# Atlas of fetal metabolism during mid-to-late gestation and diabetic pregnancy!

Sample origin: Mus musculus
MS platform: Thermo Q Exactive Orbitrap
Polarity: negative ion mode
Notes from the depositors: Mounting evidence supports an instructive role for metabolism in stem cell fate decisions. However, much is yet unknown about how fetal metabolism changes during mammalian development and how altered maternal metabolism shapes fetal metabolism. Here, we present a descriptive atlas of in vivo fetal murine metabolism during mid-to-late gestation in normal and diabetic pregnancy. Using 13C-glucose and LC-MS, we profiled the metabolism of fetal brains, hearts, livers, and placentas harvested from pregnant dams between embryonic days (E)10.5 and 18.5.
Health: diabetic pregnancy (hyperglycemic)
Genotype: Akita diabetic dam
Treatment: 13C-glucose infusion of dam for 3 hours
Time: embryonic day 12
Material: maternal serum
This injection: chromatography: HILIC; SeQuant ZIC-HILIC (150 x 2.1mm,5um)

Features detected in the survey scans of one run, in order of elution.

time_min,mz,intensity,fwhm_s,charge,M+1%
5.36,202.5308,5.9e4,24,-,-
5.36,399.0295,5.3e4,12,-,-
5.36,99.0062,4.9e4,34,-,-
5.36,131.0230,4.5e4,24,-,-
5.36,859.1076,3.8e4,28,-,-
5.36,79.9648,3.2e4,31,-,-
5.36,112.0387,1.9e4,37,-,-
5.36,828.1405,1.9e4,21,-,-
5.36,70.2421,1.5e4,15,-,-
5.41,317.0168,2.7e5,24,1,14
5.41,199.0492,2.4e5,37,-,-
5.41,629.0927,1.5e5,40,1,19
5.41,146.0806,1.2e5,34,-,-
5.41,437.0365,1.0e5,46,-,-
5.41,397.0832,9.2e4,24,-,-
5.41,254.5707,6.6e4,28,-,-
5.41,510.1480,5.4e4,34,-,-
5.41,628.0958,4.6e4,37,-,-
5.41,485.0435,4.0e4,27,-,-
5.41,185.0279,3.5e4,21,-,-
5.41,151.0146,3.1e4,34,-,-
5.41,630.1744,2.7e4,65,-,-
5.41,391.1457,2.3e4,18,-,-
5.41,94.9911,2.2e4,21,-,-
5.41,114.0180,2.1e4,34,-,-
5.41,80.9707,2.1e4,31,-,-
5.46,171.0646,3.4e5,49,1,11
5.46,503.0539,2.9e5,43,1,15
5.46,199.1078,2.9e5,37,-,-
5.46,199.0769,1.4e5,34,-,-
5.46,394.0726,1.4e5,24,1,26
5.46,398.0526,5.5e4,27,-,-
5.46,851.1195,3.4e4,24,-,-
5.46,79.9554,3.2e4,68,-,-
5.46,197.0803,2.7e4,43,-,-
5.46,191.0544,2.1e4,24,-,-
5.51,197.0383,2.0e5,40,-,-
5.51,173.0551,1.9e5,43,1,15
5.51,643.0886,1.5e5,46,1,18
5.51,116.0571,9.6e4,15,-,-
5.51,99.0069,8.8e4,37,-,-
5.51,187.0958,7.7e4,34,-,-
5.51,182.9927,7.6e4,18,-,-
5.51,411.1271,7.1e4,52,-,-
5.51,134.0344,6.5e4,40,-,-
5.51,386.0550,4.6e4,15,-,-
5.51,391.0304,4.4e4,18,-,-
5.51,127.0747,4.2e4,55,-,-
5.51,116.0736,3.7e4,24,-,-
5.51,184.9509,3.5e4,12,-,-
5.51,433.0184,3.1e4,24,-,-
5.51,854.1755,3.1e4,27,-,-
5.51,261.0047,2.7e4,27,-,-
5.51,371.0902,2.6e4,37,-,-
5.51,865.1149,2.5e4,34,-,-
5.51,163.0362,2.2e4,21,-,-
5.51,192.0317,1.8e4,18,-,-
5.56,199.0648,4.7e5,18,-,-
5.56,194.0285,2.4e5,40,1,21
5.56,128.0700,2.0e5,31,-,-
5.56,182.9539,9.1e4,34,-,-
5.56,511.0397,6.6e4,46,-,-
5.56,373.0999,6.3e4,34,-,-
5.56,190.9484,5.8e4,18,-,-
5.56,191.0091,5.5e4,40,-,-
5.56,182.9958,4.5e4,96,-,-
5.56,182.9467,3.7e4,71,-,-
5.56,184.8946,3.6e4,49,-,-
5.56,128.9788,3.4e4,24,-,-
5.56,144.0649,3.0e4,62,-,-
5.56,129.0011,2.9e4,22,-,-
5.56,94.9549,2.7e4,22,-,-
5.56,152.9847,2.5e4,27,-,-
5.56,435.0870,2.3e4,24,-,-
5.56,589.0174,2.2e4,22,-,-
5.56,165.9961,2.1e4,68,-,-
5.61,443.1051,4.7e5,34,1,18
5.61,152.9941,3.0e5,34,-,-
5.61,76.9685,1.5e5,482,-,-
5.61,182.8979,1.2e5,24,-,-
5.61,302.0137,1.1e5,55,-,-
5.61,116.0558,9.4e4,15,-,-
5.61,116.0835,9.0e4,30,-,-
5.61,183.0303,8.2e4,21,-,-
5.61,429.0481,8.2e4,34,-,-
5.61,236.9921,7.9e4,52,-,-
5.61,191.0466,7.4e4,37,-,-
5.61,569.1618,5.2e4,86,-,-
5.61,116.0659,4.6e4,27,-,-
5.61,191.0112,4.1e4,31,-,-
5.61,166.0210,4.1e4,121,-,-
5.61,151.0244,3.9e4,43,-,-
5.61,510.0432,3.2e4,46,-,-
5.61,659.0620,3.1e4,37,-,-
5.61,129.0371,2.8e4,56,-,-
5.61,423.0675,2.5e4,46,-,-
5.61,369.0587,2.5e4,24,-,-
5.61,117.0668,2.5e4,22,-,-
5.61,385.0868,2.2e4,12,-,-
5.61,680.1817,1.9e4,24,-,-
